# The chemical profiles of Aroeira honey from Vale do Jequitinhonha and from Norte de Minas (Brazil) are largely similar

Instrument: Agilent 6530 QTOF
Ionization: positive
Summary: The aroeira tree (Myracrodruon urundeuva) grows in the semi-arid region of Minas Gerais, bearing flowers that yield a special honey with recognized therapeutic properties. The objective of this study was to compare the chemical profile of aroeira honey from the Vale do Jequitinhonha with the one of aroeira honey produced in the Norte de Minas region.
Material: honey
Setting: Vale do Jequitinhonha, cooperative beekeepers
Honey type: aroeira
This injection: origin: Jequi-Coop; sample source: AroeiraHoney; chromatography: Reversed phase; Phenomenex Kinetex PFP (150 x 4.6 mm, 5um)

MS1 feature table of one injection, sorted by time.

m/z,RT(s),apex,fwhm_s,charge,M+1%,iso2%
109.945,347,1.7e3,5,-,-,-
122.097,347,2.7e3,10,-,-,-
122.968,347,1.7e3,38,-,-,-
176.092,347,9.8e2,20,-,-,-
124.039,348,1.6e3,31,-,-,-
179.069,348,1.1e3,13,-,-,-
149.059,349,1.6e3,8,-,-,-
234.155,349,1.2e3,5,-,-,-
105.034,349,1.1e3,6,-,-,-
170.996,349,1.8e3,16,-,-,-
193.930,349,1.5e3,14,-,-,-
136.062,349,1.3e3,9,-,-,-
140.960,350,1.7e3,9,-,-,-
161.060,350,1.7e3,22,-,-,-
244.939,350,1.4e3,3,-,-,-
299.112,350,1.4e3,3,-,-,-
152.982,350,2.0e3,6,-,-,-
290.114,350,1.8e3,5,-,-,-
241.105,350,1.3e3,4,-,-,-
214.144,350,1.1e3,7,-,-,-
265.024,351,1.7e3,23,-,-,-
419.315,351,1.2e3,11,-,-,-
120.081,351,1.9e3,8,-,-,-
122.056,351,1.0e3,9,-,-,-
146.057,352,1.0e3,3,-,-,-
158.996,352,9.9e2,20,-,-,-
329.172,353,1.6e3,19,-,-,-
310.132,353,1.1e3,10,-,-,-
339.152,354,1.3e3,4,-,-,-
138.055,355,1.1e3,5,-,-,-
339.155,355,1.0e3,4,-,-,-
152.069,355,1.8e3,6,-,-,-
543.182,355,1.6e3,5,-,-,-
126.950,355,1.1e3,7,-,-,-
152.903,356,1.7e3,14,-,-,-
141.002,356,1.3e3,8,-,-,-
360.166,356,1.1e3,8,-,-,-
250.085,356,1.1e3,5,-,-,-
160.076,356,2.4e3,4,-,-,-
111.045,356,2.0e3,18,-,-,-
399.140,356,1.3e3,8,-,-,-
106.973,356,1.2e3,6,-,-,-
126.967,356,1.1e3,32,-,-,-
140.957,357,1.5e3,25,-,-,-
207.031,357,1.1e3,4,-,-,-
414.270,357,1.9e3,40,-,-,-
383.147,357,1.7e3,6,-,-,-
166.960,357,1.1e3,6,-,-,-
115.039,357,1.0e3,7,-,-,-
351.122,357,1.0e3,5,-,-,-
224.129,358,3.3e3,5,1,21,-
165.057,358,1.5e3,4,-,-,-
137.965,358,1.2e3,9,-,-,-
162.131,358,1.2e3,9,-,-,-
107.070,358,1.2e3,7,-,-,-
303.148,358,1.1e3,10,-,-,-
149.058,358,1.8e3,5,-,-,-
165.055,358,1.6e3,4,-,-,-
123.045,358,1.6e3,8,-,-,-
441.801,358,1.2e3,40,-,-,-
122.053,358,1.1e3,8,-,-,-
214.144,359,1.2e3,9,-,-,-
313.090,360,3.0e3,6,-,-,-
150.054,360,9.8e2,4,-,-,-
441.299,361,1.1e3,13,-,-,-
419.320,361,1.0e3,5,-,-,-
135.045,361,1.5e3,19,-,-,-
353.303,362,1.7e3,27,-,-,-
190.144,362,1.0e3,5,-,-,-
166.959,362,1.5e3,5,-,-,-
100.933,363,2.0e3,39,-,-,-
179.069,363,1.1e3,11,-,-,-
234.155,364,1.5e3,20,-,-,-
216.124,364,1.2e3,10,-,-,-
511.193,365,1.9e3,5,-,-,-
141.002,365,1.1e3,4,-,-,-
149.059,365,1.9e3,8,-,-,-
122.968,365,1.5e3,7,-,-,-
371.316,365,1.0e3,20,-,-,-
122.097,366,2.5e3,5,-,-,-
229.156,366,1.2e3,2,-,-,-
126.950,366,1.1e3,5,-,-,-
121.029,366,2.6e3,26,-,-,-
109.943,366,1.6e3,3,-,-,-
283.078,366,1.4e3,5,-,-,-
308.114,366,1.3e3,7,-,-,-
255.269,366,1.1e3,7,-,-,-
254.996,366,1.0e3,9,-,-,-
152.980,367,1.7e3,8,-,-,-
365.107,367,1.5e3,13,-,-,-
102.945,367,1.2e3,6,-,-,-
119.060,367,1.0e3,4,-,-,-
116.071,367,9.9e2,6,-,-,-
382.149,367,1.1e3,14,-,-,-
129.054,367,1.0e3,14,-,-,-
134.892,368,1.2e3,5,-,-,-
392.291,369,1.3e3,3,-,-,-
412.219,369,2.0e3,27,-,-,-
282.119,369,1.4e3,6,-,-,-
245.148,369,1.0e3,5,-,-,-
